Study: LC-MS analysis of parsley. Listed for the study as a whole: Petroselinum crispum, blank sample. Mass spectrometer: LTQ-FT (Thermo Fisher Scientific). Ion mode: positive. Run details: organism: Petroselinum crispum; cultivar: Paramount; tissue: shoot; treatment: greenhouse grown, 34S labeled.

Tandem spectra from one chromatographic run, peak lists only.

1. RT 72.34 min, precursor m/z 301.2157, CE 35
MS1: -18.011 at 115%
173.1716   81
175.0140   266
191.1203   46
208.9814   55
225.1962   51
227.0755   50
241.0150   67
255.0555   111
265.1704   145
269.1506   128
283.1503   999
284.1001   75
286.0195   753
287.1459   120

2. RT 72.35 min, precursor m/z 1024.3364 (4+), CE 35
614.5291   513
746.4117   476
861.4374   223
1279.3008   870
1402.5477   999

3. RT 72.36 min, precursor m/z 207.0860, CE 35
89.0086   223
110.9991   94
129.0070   326
133.0319   404
145.0608   316
146.8904   251
151.0426   999
160.9580   78
175.0828   84
176.1105   599
177.0007   139
179.0723   199
189.0394   976
192.0836   97

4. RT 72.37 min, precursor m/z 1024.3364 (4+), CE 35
362.2589   457
642.3586   570
763.0585   521
849.1678   383
875.0889   450
896.4119   792
907.2268   999
935.4860   999
940.2251   663
1006.1777   452
1025.9211   879
1107.8914   804
1142.9949   570
1295.1619   788

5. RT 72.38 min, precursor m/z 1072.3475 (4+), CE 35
778.8004   161
779.8876   167
844.8285   296
908.4996   687
909.2673   643
1139.8333   114
1179.3013   185
1193.8837   172
1234.8188   999
1235.5769   299
1292.3237   528
1293.0686   144
1350.1134   122
1364.5314   180

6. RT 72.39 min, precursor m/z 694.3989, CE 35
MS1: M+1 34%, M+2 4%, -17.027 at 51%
353.1964   489
379.1100   298
445.9030   393
453.2113   733
454.4573   505
481.2877   670
482.5762   613
497.4235   703
536.2449   424
576.5477   492
626.3398   327
658.3297   706
659.2181   536
676.4605   999

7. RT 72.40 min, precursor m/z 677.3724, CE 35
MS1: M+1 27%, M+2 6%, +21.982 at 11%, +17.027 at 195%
345.3066   473
353.3282   436
419.6583   526
433.1719   677
475.3740   407
477.3473   484
515.4063   752
547.0399   420
570.9321   465
587.6081   551
595.9716   411
617.1422   999
617.9984   717
649.7814   451

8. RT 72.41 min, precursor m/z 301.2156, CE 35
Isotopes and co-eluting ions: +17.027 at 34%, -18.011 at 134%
159.1271   44
161.1425   38
173.1833   48
175.0941   247
225.2188   46
233.0609   38
241.2177   61
255.1542   232
259.2028   41
265.2527   150
273.2731   71
283.2966   999
286.1085   606
287.1924   99

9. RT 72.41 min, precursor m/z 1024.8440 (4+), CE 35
424.1106   246
715.9481   573
862.5776   353
870.7832   372
935.6221   270
1113.4562   497
1114.1456   748
1191.1989   999
1207.3944   305
1564.8486   271

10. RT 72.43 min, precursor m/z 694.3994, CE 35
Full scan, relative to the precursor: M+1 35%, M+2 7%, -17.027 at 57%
201.0414   222
270.9897   245
338.2881   214
353.2720   275
455.3681   243
480.8849   162
481.7058   183
482.4801   157
497.1586   484
514.8624   229
532.2892   428
594.5184   192
645.4621   177
676.2507   999

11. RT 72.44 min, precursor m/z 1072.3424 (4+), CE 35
409.3665   418
842.9000   175
908.6865   428
909.3735   443
942.6353   167
1107.1980   198
1225.4294   305
1226.3877   172
1234.5295   822
1235.3621   314
1259.4078   225
1291.0330   164
1292.5229   999
1328.5768   365

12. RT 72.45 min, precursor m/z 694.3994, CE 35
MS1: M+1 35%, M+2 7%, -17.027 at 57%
249.1389   760
253.1421   917
340.3342   599
365.1283   878
417.0892   999
539.2280   685
560.5093   778
561.3892   721
581.5627   641
621.3547   809
635.9417   596
637.3622   599
676.7321   840
677.6899   922

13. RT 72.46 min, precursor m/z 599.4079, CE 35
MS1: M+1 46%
221.1238   133
234.9917   40
237.2043   37
281.2292   51
287.1025   39
299.3225   37
373.3282   36
377.2404   41
423.3759   44
441.3311   98
489.5189   35
507.3619   999
563.4624   78
581.3867   413

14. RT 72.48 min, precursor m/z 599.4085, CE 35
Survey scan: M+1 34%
207.0869   36
221.0964   140
281.1534   30
359.2385   33
364.2197   46
373.3497   44
377.2260   47
401.3651   30
415.3890   37
441.3143   79
493.3845   42
507.3250   999
563.5156   78
581.3928   434

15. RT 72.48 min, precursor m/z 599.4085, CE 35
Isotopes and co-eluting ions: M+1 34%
203.1745   54
210.0752   40
221.0848   67
222.1419   39
300.1834   41
360.3243   48
374.3020   40
377.3615   41
378.2971   59
392.2736   51
507.3217   206
508.3099   999
564.3741   107
582.4167   617

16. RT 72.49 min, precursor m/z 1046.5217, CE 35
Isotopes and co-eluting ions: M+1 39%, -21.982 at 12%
310.1425   199
489.5894   62
539.6737   57
557.4220   102
737.6165   136
755.0951   235
866.3826   362
884.3893   999
899.4056   57
917.0131   110
917.7480   54
971.4576   97
1007.8790   61
1028.4150   527

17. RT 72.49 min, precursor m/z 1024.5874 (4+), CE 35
371.2082   382
509.1903   334
569.1913   357
733.3772   401
802.3013   444
842.9310   291
861.6729   853
887.3831   378
895.4939   852
978.7391   342
984.5007   999
1005.9187   809
1626.9188   379

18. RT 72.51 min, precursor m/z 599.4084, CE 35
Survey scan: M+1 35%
221.0284   105
222.0701   69
281.1347   44
282.3424   59
378.3224   72
392.4705   83
416.4243   50
442.3795   78
494.3078   50
507.5969   303
508.3784   999
546.3118   49
564.3611   117
582.3003   734

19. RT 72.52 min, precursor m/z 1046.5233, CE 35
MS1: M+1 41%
310.1743   299
335.2385   70
489.4476   120
557.3993   137
652.2813   69
755.2721   240
866.2864   372
881.3245   70
883.6387   168
884.4270   999
917.3766   210
962.1752   42
1010.5396   108
1028.1648   280

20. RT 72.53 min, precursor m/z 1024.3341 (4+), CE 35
565.5856   297
644.9449   630
679.3728   297
755.3764   529
872.4520   933
907.1812   571
940.5518   362
980.3177   397
992.5134   868
1000.0272   766
1091.0299   999

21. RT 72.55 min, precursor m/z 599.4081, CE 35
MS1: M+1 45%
221.2147   70
222.1392   76
236.1137   37
375.3412   35
378.3267   73
385.2684   39
392.2831   36
442.8334   59
445.4313   35
494.9181   39
508.5651   433
509.3660   999
565.1478   116
583.3114   600

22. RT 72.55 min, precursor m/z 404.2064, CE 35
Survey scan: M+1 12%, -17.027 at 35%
186.0074   31
268.0241   22
296.8739   24
318.1860   28
341.2811   184
355.1675   96
359.3382   49
369.3058   55
385.7601   88
386.9243   999
394.9563   34

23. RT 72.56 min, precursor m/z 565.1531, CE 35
271.0364   999
403.1146   60
433.0261   505
529.0481   25
546.6290   49
547.3284   25

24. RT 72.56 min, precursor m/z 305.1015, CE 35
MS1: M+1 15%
203.0255   999
212.2230   32
287.1994   40

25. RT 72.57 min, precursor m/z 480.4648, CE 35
210.9080   123
221.9634   139
280.8210   184
339.2724   118
382.1776   159
423.4262   279
434.1732   231
435.9210   376
444.2069   209
451.2698   159
462.1480   999
462.9899   372
465.3486   143
466.1308   231

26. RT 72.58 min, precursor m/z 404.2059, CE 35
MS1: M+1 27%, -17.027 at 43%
300.7522   27
333.2650   35
341.3148   153
345.4185   30
354.2982   24
355.1485   44
359.3463   23
363.0013   21
373.2400   24
385.2182   53
386.9123   999

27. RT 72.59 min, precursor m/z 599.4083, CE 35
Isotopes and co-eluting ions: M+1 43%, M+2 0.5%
209.1908   76
221.1451   51
222.1376   73
366.3544   55
378.3974   55
379.3165   46
443.3696   58
491.1301   58
507.3535   44
508.3497   378
509.4424   999
565.4941   102
582.8096   47
583.4388   553

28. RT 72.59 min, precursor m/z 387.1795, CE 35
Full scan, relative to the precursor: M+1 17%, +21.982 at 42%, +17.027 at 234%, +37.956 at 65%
119.0507   268
126.9939   390
145.0378   160
225.0644   128
233.0440   152
245.0525   175
262.9914   708
265.1276   562
281.1021   999
297.1630   139
314.7347   285
341.3262   155
368.4349   187
369.3018   704

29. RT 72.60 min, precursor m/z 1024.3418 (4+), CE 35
596.3624   284
679.6078   571
692.9514   715
733.7149   517
787.7308   234
793.6111   517
862.5477   337
907.1454   732
942.7480   557
980.1278   762
1090.6707   320
1132.7345   999
1227.1730   482
1254.5503   982

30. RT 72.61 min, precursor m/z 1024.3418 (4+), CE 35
505.1074   967
677.6259   283
700.4493   437
713.4775   437
719.5596   766
829.9230   970
875.3580   609
890.0883   459
942.3308   999
967.6162   460
977.4916   401
987.4282   548
1006.8157   499
1161.8159   283

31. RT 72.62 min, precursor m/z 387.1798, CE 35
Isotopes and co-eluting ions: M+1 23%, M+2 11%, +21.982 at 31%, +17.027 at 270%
118.9317   302
126.9836   232
136.9114   74
145.1100   242
232.9598   152
245.1173   194
262.9953   436
265.0848   375
281.0131   999
326.1320   171
340.3952   320
341.2356   81
343.0740   62
368.9530   526

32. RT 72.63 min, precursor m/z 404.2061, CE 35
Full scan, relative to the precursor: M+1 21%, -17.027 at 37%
241.2531   58
289.1927   35
309.0403   58
332.9815   64
341.4191   84
342.2999   72
343.0504   47
355.1732   59
356.2151   55
359.0303   67
363.2727   57
386.3222   85
387.7479   999
388.4499   405

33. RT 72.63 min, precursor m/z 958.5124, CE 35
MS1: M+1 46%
673.5389   69
707.3959   156
761.4354   29
778.3082   108
795.8297   229
796.4592   999
820.6653   37
838.4582   23
904.4450   67
922.4357   59
940.3130   26

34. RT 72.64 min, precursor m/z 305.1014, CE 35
203.0053   999
287.1782   41

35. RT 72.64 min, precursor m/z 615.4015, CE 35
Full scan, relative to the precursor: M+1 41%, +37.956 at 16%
221.2141   246
233.0024   198
261.1652   191
286.3336   154
315.2191   216
387.2070   141
407.2897   263
441.2918   313
523.3541   699
533.4673   168
541.5009   176
554.9575   174
579.5812   141
597.3495   999

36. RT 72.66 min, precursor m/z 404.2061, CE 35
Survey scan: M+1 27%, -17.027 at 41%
155.1058   34
279.0006   28
314.1959   22
330.1717   24
341.2980   65
342.1699   27
345.7182   71
355.1946   29
360.2075   21
369.2715   61
387.3191   381
388.1686   999

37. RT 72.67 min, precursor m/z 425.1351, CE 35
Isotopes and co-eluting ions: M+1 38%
148.0268   99
221.1611   122
222.2216   191
265.1956   113
266.9644   135
290.1092   155
310.3570   110
327.3248   367
338.7679   208
351.3354   188
364.9998   327
388.9480   216
406.4108   828
407.2818   999

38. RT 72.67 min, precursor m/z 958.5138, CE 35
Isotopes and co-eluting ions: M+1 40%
673.5130   49
706.9224   41
707.5682   89
778.3878   79
795.7358   105
796.4312   999
820.4965   23
904.5078   45
922.4858   42
940.3785   22

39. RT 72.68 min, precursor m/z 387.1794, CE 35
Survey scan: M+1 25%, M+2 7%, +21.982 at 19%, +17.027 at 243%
120.0575   180
126.9111   376
127.8678   190
234.0106   193
263.1098   354
263.9782   550
265.0676   196
266.2483   343
281.0305   529
282.1198   819
352.7347   268
369.4185   337
370.4261   633
371.3469   999

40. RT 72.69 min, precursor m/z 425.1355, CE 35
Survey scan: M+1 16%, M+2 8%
178.1371   116
191.0752   133
235.0147   106
264.9300   122
285.1794   143
337.1921   110
339.0619   280
353.3654   97
365.2404   130
367.1357   383
389.1065   221
406.3268   516
407.3548   999
408.2822   131

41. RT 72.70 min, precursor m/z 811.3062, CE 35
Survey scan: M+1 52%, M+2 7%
327.3979   158
341.2058   138
478.2113   228
529.1785   168
543.2465   98
630.4099   208
708.2929   227
721.3699   258
736.2560   138
779.6011   999
792.4976   260
793.1333   108

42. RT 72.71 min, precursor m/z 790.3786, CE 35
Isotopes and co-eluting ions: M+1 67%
527.3955   356
547.7076   496
564.6387   377
627.3931   999
647.1672   721
686.6395   398
700.5428   418
718.4309   683
729.4782   538
730.3138   483
736.9594   458
757.3980   378
771.6127   418
772.2192   378

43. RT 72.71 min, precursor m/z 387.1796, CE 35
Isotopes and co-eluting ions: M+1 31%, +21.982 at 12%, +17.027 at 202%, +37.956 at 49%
118.9286   722
120.0856   383
127.0085   834
138.0608   307
144.9894   343
233.0348   319
262.9799   273
263.9824   875
265.1960   465
266.0616   428
281.0078   940
282.1320   999
370.1191   694
371.0852   450

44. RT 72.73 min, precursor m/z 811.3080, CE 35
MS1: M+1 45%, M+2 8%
271.3138   233
341.1062   316
425.2115   369
505.4668   244
531.0962   187
595.1613   406
631.6838   230
662.6681   467
671.6048   268
729.8665   291
737.6229   175
761.3280   391
791.2856   682
793.6020   999

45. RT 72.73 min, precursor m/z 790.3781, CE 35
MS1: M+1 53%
287.2298   118
288.2617   166
321.0219   138
404.1703   145
435.2375   388
444.3969   218
609.3163   296
651.2606   218
730.4341   117
731.1707   111
744.3041   151
762.6428   161
772.2472   999
775.2276   193

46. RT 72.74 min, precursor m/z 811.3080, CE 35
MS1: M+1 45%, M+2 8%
293.1997   482
409.7794   520
613.1730   501
629.1697   699
650.3582   607
690.7120   686
692.4561   630
698.3945   593
702.5668   999
706.9887   518
722.1326   841
736.8526   881
759.3323   521
780.5677   575

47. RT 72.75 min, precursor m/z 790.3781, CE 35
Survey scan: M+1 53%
248.0485   123
337.3530   199
485.4550   116
560.2932   277
591.5609   185
678.4600   187
725.3748   138
731.4604   64
737.4293   64
771.2136   64
772.9496   999
773.6174   489

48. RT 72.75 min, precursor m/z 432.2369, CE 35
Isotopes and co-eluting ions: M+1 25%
263.0427   32
267.0033   37
280.9872   103
369.2254   82
387.0689   999
396.9130   46
414.4269   39

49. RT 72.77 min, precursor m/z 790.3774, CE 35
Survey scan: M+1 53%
455.2734   378
471.0966   240
486.8711   229
488.3697   313
493.2854   293
594.2429   199
628.3896   376
671.3469   230
673.6988   582
718.7159   218
752.5836   201
754.0374   999
755.2853   228
773.5992   753

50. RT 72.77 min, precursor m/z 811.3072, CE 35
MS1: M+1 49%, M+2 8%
271.0645   396
552.4324   862
608.4893   391
641.6235   748
645.5372   394
649.3073   540
650.2486   773
698.8853   429
709.4915   398
748.4059   495
758.2791   361
776.4927   366
789.4266   411
794.1860   999

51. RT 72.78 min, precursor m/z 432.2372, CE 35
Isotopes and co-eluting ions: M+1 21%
263.1837   24
265.2288   23
267.0300   58
281.1255   113
369.1930   85
387.1303   999
397.2540   25
414.3543   26

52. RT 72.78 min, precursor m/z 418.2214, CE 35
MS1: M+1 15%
263.1059   21
267.1681   38
281.0451   107
369.1971   77
387.1116   999

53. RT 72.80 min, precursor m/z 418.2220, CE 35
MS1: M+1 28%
263.0739   21
267.0384   28
281.0527   68
369.1517   67
387.0578   999
400.4088   20

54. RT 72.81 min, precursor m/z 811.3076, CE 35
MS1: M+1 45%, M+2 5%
271.2821   693
408.9835   389
537.1345   521
539.2899   360
548.8480   559
585.3410   544
608.3743   466
650.0065   331
698.2234   345
715.0485   403
758.9353   832
767.4083   408
775.2651   391
795.1472   999

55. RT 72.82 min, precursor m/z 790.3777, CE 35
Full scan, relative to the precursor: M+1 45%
333.9553   328
411.2823   344
539.8500   797
555.5226   363
563.2756   283
571.5699   529
605.9499   521
606.6628   347
621.0182   522
650.0029   429
676.3880   347
689.2138   425
746.5419   360
774.3513   999

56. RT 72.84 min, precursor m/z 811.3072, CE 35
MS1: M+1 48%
279.3394   624
328.2501   437
341.0841   462
458.4779   513
517.3736   409
549.0659   695
578.1425   436
681.6614   464
708.9111   757
727.3475   414
767.4016   999
781.4334   588
784.9924   833
799.1784   536

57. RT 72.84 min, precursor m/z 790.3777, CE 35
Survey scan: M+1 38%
276.2782   204
396.1783   196
417.8815   282
529.6068   215
532.0144   196
630.4370   253
635.4338   445
663.5185   196
672.2935   535
734.4402   177
752.5839   224
774.4050   999
776.8403   205
778.2865   161

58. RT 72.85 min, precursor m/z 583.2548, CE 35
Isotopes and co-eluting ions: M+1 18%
251.1736   75
283.0432   68
343.1497   999
344.1773   34
402.2403   26
415.3088   38
417.3229   35
539.4404   27
555.3389   41
565.3343   126
566.4066   261
568.1867   142

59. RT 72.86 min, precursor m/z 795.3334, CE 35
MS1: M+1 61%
409.1301   999
429.5234   52
493.0421   26
548.1151   30
601.7927   63
643.4116   34
647.5761   55
705.4880   82
742.3204   25
745.2219   32
759.4142   32
763.1785   59
769.0137   26
777.3842   82

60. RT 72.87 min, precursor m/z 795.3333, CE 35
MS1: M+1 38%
409.1653   999
632.6614   40
777.3190   46

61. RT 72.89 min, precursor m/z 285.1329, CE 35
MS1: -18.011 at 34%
123.0008   81
165.1007   225
187.0490   76
207.0757   105
211.1055   84
222.9734   167
225.1725   81
238.9980   102
242.2967   70
243.0815   114
256.0433   75
257.2391   99
267.2803   999
270.0842   258

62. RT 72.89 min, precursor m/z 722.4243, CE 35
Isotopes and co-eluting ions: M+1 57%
313.2342   299
372.4216   431
403.7311   482
442.2134   409
514.3102   501
556.4188   974
602.3471   299
629.0950   410
632.3315   321
637.2696   299
676.0361   864
678.5761   431
695.3940   393
704.5570   999

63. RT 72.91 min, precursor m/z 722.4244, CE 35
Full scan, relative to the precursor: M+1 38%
213.1935   619
311.9524   388
335.2094   561
438.0757   358
444.9913   399
475.0632   413
536.4659   559
586.4667   464
597.5898   433
602.2582   809
640.9069   997
675.8726   556
686.3598   391
703.9621   999

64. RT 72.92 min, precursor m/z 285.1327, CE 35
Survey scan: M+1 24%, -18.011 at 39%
123.1234   135
165.0258   434
197.0853   132
207.1574   87
223.0485   73
225.2161   190
239.0900   164
243.1790   121
253.1233   86
256.7639   161
257.8330   72
266.1666   224
267.2208   999
270.0554   191

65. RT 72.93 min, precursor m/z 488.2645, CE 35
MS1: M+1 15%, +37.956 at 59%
250.9532   35
297.6876   101
368.1223   103
385.0874   60
402.0912   41
425.1607   201
434.8291   45
442.1376   999
452.6673   59
456.4503   49
459.0549   61
461.4462   51
470.1524   329
470.9164   170

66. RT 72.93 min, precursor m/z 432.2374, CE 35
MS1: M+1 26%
262.9502   41
264.0036   36
266.8700   39
271.0819   582
281.2559   60
282.0374   67
370.1842   66
387.0131   216
388.0776   999
397.9551   29
414.7314   63
415.4941   59

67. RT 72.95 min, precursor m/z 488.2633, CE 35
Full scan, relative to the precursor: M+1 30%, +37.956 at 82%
185.1400   38
203.0946   53
250.9860   67
307.0329   46
321.9130   46
368.0929   82
381.0578   66
414.4086   47
415.3684   64
425.1607   130
442.0189   999
470.0994   166
471.1982   116
478.6899   37

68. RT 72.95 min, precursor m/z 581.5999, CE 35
386.8644   722
437.5248   281
465.4227   261
489.5688   394
491.3284   257
493.6712   486
519.2972   277
521.2648   261
523.2750   473
534.9909   344
537.2681   559
544.9479   475
563.2192   999
567.4103   452

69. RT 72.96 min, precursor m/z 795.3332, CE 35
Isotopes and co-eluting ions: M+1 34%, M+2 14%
394.3813   130
409.2496   999
410.3447   637
441.4476   67
495.2183   42
516.1951   39
556.2705   45
576.6713   85
591.5117   67
705.9229   103
724.5974   67
737.5872   39
760.3329   86
778.1301   124

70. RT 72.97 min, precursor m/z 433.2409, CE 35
263.2262   21
263.9914   39
266.1528   35
267.9143   26
271.1175   598
281.0223   32
282.0532   50
370.2280   62
387.2626   356
388.2123   999
389.3902   23
415.1740   92
416.1312   40

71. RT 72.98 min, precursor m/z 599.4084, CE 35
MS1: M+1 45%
209.1159   45
221.1940   126
281.1596   55
299.2739   48
359.3494   39
377.2706   47
391.2468   39
415.3134   44
441.2649   76
489.3962   43
493.3412   37
507.3358   999
563.4215   97
581.3852   555

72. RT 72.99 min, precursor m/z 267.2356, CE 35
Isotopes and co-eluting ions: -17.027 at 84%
92.9632   61
105.0441   246
111.0843   76
120.8965   999
129.0901   196
146.8686   257
168.9274   169
207.0499   100
209.1667   83
211.1713   72
219.2547   199
221.0807   272
225.2551   70
249.1412   321

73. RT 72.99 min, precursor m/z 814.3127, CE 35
364.2057   94
465.4374   96
523.1702   101
564.3306   145
628.3575   130
667.0170   999
667.6174   239
679.8362   117
685.2206   530
703.6303   93
721.5251   158
778.4125   118
795.5048   194
796.3012   673

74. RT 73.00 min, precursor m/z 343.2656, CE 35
247.2996   21
307.2977   35
315.3158   23
325.1895   999

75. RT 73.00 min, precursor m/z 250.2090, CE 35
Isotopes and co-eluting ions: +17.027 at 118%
101.0205   92
115.0409   300
115.8602   87
133.1039   75
172.9366   354
173.9684   999
175.9306   71
180.1655   147
187.9427   106
204.1311   176
208.1718   92
220.1770   116
222.1449   222
232.0226   531

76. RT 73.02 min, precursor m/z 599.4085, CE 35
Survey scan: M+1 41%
209.1325   60
221.0789   166
281.3205   54
299.3055   40
364.3165   51
373.2551   45
377.3353   69
391.3303   51
415.2761   41
441.4048   80
489.3517   72
507.3870   999
563.4507   99
581.3998   565

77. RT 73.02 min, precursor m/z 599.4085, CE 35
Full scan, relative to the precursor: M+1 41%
221.0872   113
222.1572   66
233.1707   51
282.1872   49
299.2630   57
360.3344   52
374.3723   50
378.3445   95
442.2952   62
494.4235   63
507.5512   345
508.4842   999
564.3919   130
582.3079   840

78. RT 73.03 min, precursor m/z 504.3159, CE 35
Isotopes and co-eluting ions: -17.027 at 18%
187.2093   89
197.1146   81
267.0822   103
325.1716   594
384.1447   138
386.9367   433
437.4819   74
439.6662   312
441.1548   403
458.9792   133
469.3643   999
486.1883   981
487.1104   380
495.1028   143

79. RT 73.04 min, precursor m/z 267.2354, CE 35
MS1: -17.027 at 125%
104.9589   423
121.0062   999
123.0577   86
129.0494   176
146.9114   373
169.1277   198
206.7698   195
209.0412   146
219.0907   266
221.0659   697
225.2836   76
239.1006   153
249.0480   502
251.0779   215

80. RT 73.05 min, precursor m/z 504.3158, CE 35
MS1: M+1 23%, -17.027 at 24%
214.8817   173
233.1169   127
252.3056   77
307.3246   82
319.7357   96
325.1832   842
387.3188   275
409.0370   90
441.0576   371
441.9882   66
469.3268   999
477.2831   78
486.3874   838
487.1826   108

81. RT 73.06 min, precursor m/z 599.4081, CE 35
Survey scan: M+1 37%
206.9961   36
221.1709   86
222.2771   62
281.1672   44
282.3028   52
365.3563   49
391.2501   40
392.2394   35
442.4785   47
490.4788   61
507.3439   186
508.3367   999
564.3522   108
582.3829   557

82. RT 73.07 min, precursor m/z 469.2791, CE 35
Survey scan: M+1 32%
159.1171   97
173.0703   92
213.1142   104
215.1652   329
225.2158   97
233.2071   203
305.2321   93
307.2552   999
323.2596   124
341.3221   157
377.1512   96
415.2806   247
433.2924   273
451.3705   316

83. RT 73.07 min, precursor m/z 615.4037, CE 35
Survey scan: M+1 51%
221.1306   117
363.2051   42
387.2370   44
389.2877   73
417.1797   41
429.4199   53
465.2711   39
505.3552   60
509.3843   49
523.4067   999
541.4687   45
557.3887   54
579.4058   98
597.5084   731

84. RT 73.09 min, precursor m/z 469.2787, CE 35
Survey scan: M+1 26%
159.0825   122
171.1652   91
173.1180   94
213.1506   86
215.1996   322
233.0735   162
305.2827   90
307.2611   999
323.3125   100
341.3155   137
359.3283   96
415.3070   306
433.3399   242
451.2997   363

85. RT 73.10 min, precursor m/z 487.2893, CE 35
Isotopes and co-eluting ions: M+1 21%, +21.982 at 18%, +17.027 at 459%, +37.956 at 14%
180.9363   41
287.0851   29
325.2008   53
367.1520   29
375.1864   25
391.1824   30
395.2079   54
405.4380   45
409.3849   26
441.1432   999
444.0257   29
451.3360   50
458.5487   121
469.3466   245

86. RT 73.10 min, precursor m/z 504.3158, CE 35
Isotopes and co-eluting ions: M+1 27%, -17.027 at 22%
253.2961   331
263.1555   191
301.0591   996
313.1680   113
326.1476   727
330.1298   200
343.3488   137
375.2767   116
397.0868   133
434.8830   141
447.2972   184
470.3113   987
487.1186   999
495.7469   126

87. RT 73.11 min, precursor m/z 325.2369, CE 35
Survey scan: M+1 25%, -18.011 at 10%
120.9650   43
123.0724   29
135.0126   57
149.1839   45
159.1085   28
173.0229   31
205.1816   49
215.1114   409
233.1828   999
235.1225   36
251.2091   93
268.1502   681
269.2607   435
307.3275   560

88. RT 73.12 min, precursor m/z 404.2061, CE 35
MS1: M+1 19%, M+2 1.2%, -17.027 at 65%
387.0388   999

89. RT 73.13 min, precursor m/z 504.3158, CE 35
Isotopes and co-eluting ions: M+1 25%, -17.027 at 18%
234.2445   97
271.2280   62
301.1742   999
325.1586   88
326.1631   172
337.3273   70
383.1701   54
388.1285   124
443.4517   81
469.7404   165
470.3976   444
471.4644   52
487.2076   837
489.4224   68

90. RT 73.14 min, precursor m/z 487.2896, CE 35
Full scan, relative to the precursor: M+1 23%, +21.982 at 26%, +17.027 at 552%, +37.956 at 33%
235.0100   66
357.2412   61
367.0215   50
377.3411   59
391.1501   91
395.3875   151
428.1256   57
433.3537   99
441.1098   999
458.7297   52
460.2220   50
469.2857   342
470.2162   49
478.0592   79

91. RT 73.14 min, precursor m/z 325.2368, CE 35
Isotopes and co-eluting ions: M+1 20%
120.9982   36
123.0088   25
135.1007   55
147.1390   28
149.0242   47
173.1033   33
205.2397   56
215.1207   404
233.1630   999
235.0530   33
251.2986   97
268.1604   602
269.1591   263
307.2559   500
